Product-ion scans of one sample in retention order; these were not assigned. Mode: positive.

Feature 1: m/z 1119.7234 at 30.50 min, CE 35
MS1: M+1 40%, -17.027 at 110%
376.3433=29
491.5070=22
777.5044=100
828.1085=17
867.6281=23
885.1348=12
939.1272=22
957.5740=23
990.7687=19
1083.2678=8

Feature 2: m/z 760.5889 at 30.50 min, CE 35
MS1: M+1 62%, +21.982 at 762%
280.9770=19
401.3674=21
496.5614=21
575.5253=100
580.3077=84
598.4277=24
619.2216=22
630.2311=18
718.8317=22
742.4375=64

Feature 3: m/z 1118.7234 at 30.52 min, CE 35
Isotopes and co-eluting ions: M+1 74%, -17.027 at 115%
365.3348=45
585.5310=69
609.3939=37
743.3096=49
758.4553=71
793.1740=100
938.6770=64
956.0959=58
1098.1941=46
1100.3406=56

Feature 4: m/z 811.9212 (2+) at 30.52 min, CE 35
666.6640=17
680.5886=68
723.5391=20
736.6910=43
737.3348=100
737.9402=26
788.9297=31
794.1966=14
1165.5449=13
1166.4933=22

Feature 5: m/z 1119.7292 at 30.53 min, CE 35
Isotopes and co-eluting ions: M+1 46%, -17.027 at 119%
434.7371=38
681.5870=57
794.2225=88
795.3970=100
829.9601=63
838.0173=52
956.3573=45
1006.5032=60
1034.0934=47
1101.2667=47

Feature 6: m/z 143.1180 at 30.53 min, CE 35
71.0602=7
97.1308=10
102.0172=14
115.0947=3
125.0126=100

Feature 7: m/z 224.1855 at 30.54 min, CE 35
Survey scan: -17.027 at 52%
161.0371=15
178.1755=33
182.1893=13
183.1040=18
196.1423=12
197.0510=19
199.1176=26
206.2060=19
207.1870=100
208.0856=60

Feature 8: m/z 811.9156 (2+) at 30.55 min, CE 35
667.0150=19
680.0903=30
680.9764=65
723.2193=21
736.7250=62
737.3453=100
737.9594=28
788.9194=38
1165.5825=17
1166.5007=21

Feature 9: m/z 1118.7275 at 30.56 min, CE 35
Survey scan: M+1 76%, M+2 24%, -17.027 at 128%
428.9722=13
447.4683=36
557.3489=17
653.2258=86
799.5867=22
836.3416=77
956.2234=90
965.2727=38
1038.0875=100
1100.6724=56

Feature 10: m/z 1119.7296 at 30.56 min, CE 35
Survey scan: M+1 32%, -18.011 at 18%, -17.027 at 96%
655.5437=21
656.3295=34
677.4535=29
749.6715=34
777.3043=24
795.4133=15
889.1284=43
957.3594=100
987.1350=43
988.0428=20

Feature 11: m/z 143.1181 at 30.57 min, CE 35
69.0580=3
97.1276=12
102.0137=13
115.1370=5
125.0657=100

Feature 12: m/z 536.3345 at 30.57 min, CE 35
354.3369=4
372.3295=25
491.2221=3
518.2922=100

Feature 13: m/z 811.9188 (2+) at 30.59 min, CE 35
667.0193=11
680.1631=22
680.9486=58
723.1529=17
736.8828=66
737.5685=100
788.9374=37
794.2322=16
1165.5094=15
1166.5012=17

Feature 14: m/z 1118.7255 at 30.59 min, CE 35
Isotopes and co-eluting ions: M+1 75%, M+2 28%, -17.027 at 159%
383.3020=83
445.3291=88
648.3694=84
680.9431=71
781.6711=58
794.1820=100
938.4564=36
1018.5166=71
1086.4006=94
1100.6499=81

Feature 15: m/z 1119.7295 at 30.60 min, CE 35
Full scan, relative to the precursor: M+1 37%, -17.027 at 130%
564.6880=48
759.3992=17
776.2006=48
903.1492=29
939.3057=72
956.2736=24
957.3270=100
1083.2786=31
1101.3926=58

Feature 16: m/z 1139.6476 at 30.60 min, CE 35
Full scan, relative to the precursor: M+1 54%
1010.5928=5
1053.5994=3
1081.5190=100
1082.5638=3
1111.5745=3
1121.6119=39

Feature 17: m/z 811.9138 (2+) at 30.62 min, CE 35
666.7231=11
680.5781=53
681.4001=8
723.4206=16
737.1187=100
737.9372=18
788.7969=16
794.5062=9
1165.4720=12
1166.5088=12

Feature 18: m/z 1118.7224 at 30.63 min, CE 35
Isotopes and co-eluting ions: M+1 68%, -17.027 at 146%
575.2697=13
609.3359=17
655.5595=13
763.3063=22
793.2566=16
838.7317=22
920.3702=16
956.2683=100
960.4425=19
970.4294=12

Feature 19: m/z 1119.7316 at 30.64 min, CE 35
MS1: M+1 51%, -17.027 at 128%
441.2589=31
665.5403=31
763.0042=34
776.2893=35
795.2400=55
831.0073=67
837.3600=46
956.4061=35
957.5026=100
1101.7087=56

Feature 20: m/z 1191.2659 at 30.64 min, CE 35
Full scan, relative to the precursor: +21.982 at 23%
745.6362=63
791.1523=28
866.2219=39
916.2751=51
998.5527=52
1025.1997=70
1028.2960=100
1061.7482=38
1154.4402=41
1172.1991=44

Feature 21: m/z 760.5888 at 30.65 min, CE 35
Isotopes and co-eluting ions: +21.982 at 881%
281.1673=26
504.7502=25
517.1871=13
575.6222=36
580.3054=50
598.3969=100
662.2271=16
666.5599=16
711.6288=17
742.5952=15

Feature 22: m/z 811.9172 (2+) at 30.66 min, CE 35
666.7977=10
679.8922=11
680.6808=43
723.4421=15
737.0882=100
737.8466=20
788.9379=24
794.1811=12
1165.5604=10
1166.5027=11

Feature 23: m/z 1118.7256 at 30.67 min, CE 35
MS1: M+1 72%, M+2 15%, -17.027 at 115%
327.0758=38
776.4020=39
793.4770=57
794.6223=22
885.8751=27
920.3816=28
938.5184=49
955.5253=23
956.2155=100
976.6335=31

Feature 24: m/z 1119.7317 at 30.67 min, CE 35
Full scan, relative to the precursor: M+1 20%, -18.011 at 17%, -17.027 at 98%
543.1281=26
745.2899=27
759.4887=29
794.8442=83
795.4454=71
944.6906=36
955.2366=56
956.4928=100
957.2599=77
1010.8553=39

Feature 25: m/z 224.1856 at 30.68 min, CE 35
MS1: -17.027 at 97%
161.0298=9
178.1076=6
183.0811=34
193.2075=5
196.0755=5
197.0775=10
206.2437=14
207.1342=100
208.1528=52
215.2683=4

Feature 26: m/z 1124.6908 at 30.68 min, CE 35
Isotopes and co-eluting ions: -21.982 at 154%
864.5358=3
994.7578=2
995.6718=7
1038.6028=4
1065.6636=17
1066.6172=100
1067.6082=5
1096.5463=4
1106.5519=27

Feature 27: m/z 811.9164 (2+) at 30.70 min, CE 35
666.6786=15
680.5828=63
681.4432=10
723.5602=13
736.7968=53
737.5416=100
788.9816=24
793.9395=9
1165.5586=10
1166.4786=15

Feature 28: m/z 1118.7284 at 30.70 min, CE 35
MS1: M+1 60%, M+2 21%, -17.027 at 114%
459.2521=19
687.7520=32
689.4086=25
705.1057=19
793.3016=100
794.3097=98
956.0657=56
1046.7567=40
1064.6702=19
1066.0577=24

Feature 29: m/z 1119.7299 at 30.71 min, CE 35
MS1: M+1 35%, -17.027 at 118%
490.2770=21
549.5481=23
615.2987=14
795.1764=57
797.0526=25
939.3145=19
957.5405=100
992.6079=64
1083.2905=26
1102.1262=50

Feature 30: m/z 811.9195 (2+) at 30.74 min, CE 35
666.9731=13
680.1880=22
680.8278=30
681.4402=10
723.4905=15
736.7639=33
737.4990=100
788.9610=26
1165.5859=14
1166.5361=12

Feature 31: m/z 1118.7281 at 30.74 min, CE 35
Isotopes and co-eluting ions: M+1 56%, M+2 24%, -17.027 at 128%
542.0677=52
637.5585=37
689.0405=52
705.2009=44
793.2449=28
794.4347=100
919.8712=38
979.6946=29
1033.8171=40
1100.4407=25

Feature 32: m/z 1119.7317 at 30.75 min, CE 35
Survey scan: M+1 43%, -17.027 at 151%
743.2781=83
795.4150=100
851.5393=73
859.7119=47
903.3956=58
921.3704=78
957.5026=45
1026.7380=92
1027.5244=46
1096.8384=49

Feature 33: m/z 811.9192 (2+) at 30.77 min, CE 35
680.2076=24
680.9303=46
723.3863=13
736.8203=53
737.5255=100
788.9258=31
794.1227=15
1165.5173=13
1166.5143=14
1223.5582=11

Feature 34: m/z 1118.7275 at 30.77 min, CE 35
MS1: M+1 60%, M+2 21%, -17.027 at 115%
608.6811=17
755.6646=40
793.5353=79
794.2834=31
800.0797=47
892.3480=10
938.3081=26
956.3315=100
986.5959=13
1064.3989=13

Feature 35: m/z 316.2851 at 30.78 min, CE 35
298.3022=100

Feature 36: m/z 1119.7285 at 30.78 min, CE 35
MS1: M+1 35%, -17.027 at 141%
656.6211=53
674.0635=65
795.4652=70
818.1614=50
901.9312=73
957.5255=73
1003.5541=50
1057.2716=100
1064.2985=63
1092.5239=50

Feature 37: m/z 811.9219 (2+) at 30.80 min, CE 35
666.1877=8
680.2977=31
681.0613=32
723.5960=13
736.6466=30
737.4783=100
788.9568=23
1066.4043=8
1165.5078=11
1166.4797=12

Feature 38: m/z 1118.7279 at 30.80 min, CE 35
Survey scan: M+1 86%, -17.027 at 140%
339.6584=47
486.4719=94
794.6429=44
853.8833=31
902.4800=25
955.7749=100
984.5398=23
1010.4536=24
1020.6401=43
1100.2278=56

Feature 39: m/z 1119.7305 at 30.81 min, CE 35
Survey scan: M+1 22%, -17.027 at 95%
620.1815=64
655.5263=70
695.4380=58
795.4138=100
804.9484=55
877.3949=48
957.2677=72
1009.6877=46
1048.8870=82
1061.6750=59

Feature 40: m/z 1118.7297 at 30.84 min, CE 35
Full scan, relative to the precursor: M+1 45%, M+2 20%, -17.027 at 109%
557.3583=14
656.8110=20
680.0958=30
777.5115=15
794.3478=19
795.1265=14
825.1697=20
920.5533=26
955.7075=69
956.3798=100

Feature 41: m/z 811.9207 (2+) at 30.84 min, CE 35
666.9413=14
680.1539=23
680.9551=51
723.6223=11
736.7808=45
737.5117=100
789.0118=23
794.0762=15
1165.4886=13
1166.4829=16

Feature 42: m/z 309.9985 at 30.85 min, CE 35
176.9992=6
201.9891=9
203.9174=17
209.1623=5
244.0256=27
245.1931=6
246.0279=56
246.9908=7
267.9602=40
281.9957=100

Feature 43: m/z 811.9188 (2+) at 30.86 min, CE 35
666.7034=13
680.1830=18
680.9366=42
723.5608=13
737.1566=100
737.9881=19
788.9536=22
794.4451=9
1165.5608=10
1166.4580=11

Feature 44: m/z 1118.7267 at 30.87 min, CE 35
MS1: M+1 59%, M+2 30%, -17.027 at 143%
353.2769=37
555.4811=40
758.3693=33
794.4531=28
860.0582=34
955.8774=47
956.5952=91
1008.2103=39
1082.0225=100
1101.0774=43

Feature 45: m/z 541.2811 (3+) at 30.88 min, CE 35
491.3776=12
497.6981=3
509.7602=11
525.6364=7
582.9387=2
679.9999=6
736.5188=100
737.4047=3

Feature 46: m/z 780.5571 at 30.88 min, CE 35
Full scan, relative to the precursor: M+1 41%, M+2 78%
520.3941=24
597.5002=35
618.5126=33
637.9380=26
662.2101=30
682.5750=28
697.4996=100
744.3124=33
762.2853=93
763.0001=35

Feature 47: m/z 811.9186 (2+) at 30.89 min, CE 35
666.8000=18
680.0516=12
680.7253=55
723.4785=14
736.8992=66
737.5753=100
788.9330=33
793.9509=13
1165.4939=17
1166.4958=21

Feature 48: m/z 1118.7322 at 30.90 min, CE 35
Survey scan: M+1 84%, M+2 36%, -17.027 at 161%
576.0162=31
694.4005=36
776.2914=56
777.3754=20
794.3893=100
931.5192=77
956.4751=45
962.3218=48
1038.4536=30
1100.1384=36

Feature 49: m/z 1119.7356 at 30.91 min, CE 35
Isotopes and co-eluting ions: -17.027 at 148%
694.4569=23
695.3712=19
729.1479=64
921.1082=21
938.0204=81
952.4785=29
957.2651=100

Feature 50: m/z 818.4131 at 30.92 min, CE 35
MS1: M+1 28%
665.9636=24
679.7656=51
680.3684=29
736.5031=93
744.2598=16
777.8041=59
778.4360=27
786.3716=100
786.9830=50
800.6917=25

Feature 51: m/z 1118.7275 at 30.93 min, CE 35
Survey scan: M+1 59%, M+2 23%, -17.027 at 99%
655.5554=32
750.3129=21
793.2374=22
794.3694=28
902.0447=25
938.0508=18
954.8110=18
956.4418=100
1028.1980=12
1060.2963=17

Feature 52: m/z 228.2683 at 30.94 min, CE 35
71.0014=100
85.1129=64
168.9378=7
172.1349=17
175.0175=17
184.0953=61
193.1922=44
210.1041=46
211.2220=52
213.0910=8

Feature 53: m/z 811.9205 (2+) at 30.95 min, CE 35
666.9588=9
679.9724=12
680.8159=55
723.5292=10
736.6489=29
737.4498=100
788.9451=28
794.1021=15
1165.5343=14
1166.4999=15

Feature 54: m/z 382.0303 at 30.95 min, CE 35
313.9622=100

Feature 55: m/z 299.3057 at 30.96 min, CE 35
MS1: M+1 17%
282.2681=100

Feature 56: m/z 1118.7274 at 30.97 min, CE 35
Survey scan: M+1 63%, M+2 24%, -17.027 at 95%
484.5447=12
614.2964=17
637.3879=9
671.3704=11
757.8728=8
774.1996=8
793.8809=43
817.3961=8
874.2169=10
956.4353=100

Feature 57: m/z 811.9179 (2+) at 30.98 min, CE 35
680.3355=27
681.0486=28
723.5848=10
737.1946=100
737.9567=11
789.0498=18
794.1308=10
1165.5424=10
1166.5208=13
1223.5160=6

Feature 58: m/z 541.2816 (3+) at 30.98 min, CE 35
491.3779=14
497.7048=4
509.7263=8
525.7629=6
626.3919=2
680.0126=4
736.5934=100

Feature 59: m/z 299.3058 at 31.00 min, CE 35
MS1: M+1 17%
282.2453=100

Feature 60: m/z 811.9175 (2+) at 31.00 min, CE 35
666.2923=12
667.0773=12
680.1938=20
680.8626=43
723.2305=17
736.7778=41
737.5110=100
788.8110=21
1165.5076=12
1166.4845=15

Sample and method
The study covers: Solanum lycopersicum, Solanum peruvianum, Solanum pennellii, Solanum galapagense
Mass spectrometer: LTQ-FT (Thermo Fisher Scientific)
This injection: cultivar: Micro-Tom; tissue: fruit; organism: Solanum lycopersicum
Title: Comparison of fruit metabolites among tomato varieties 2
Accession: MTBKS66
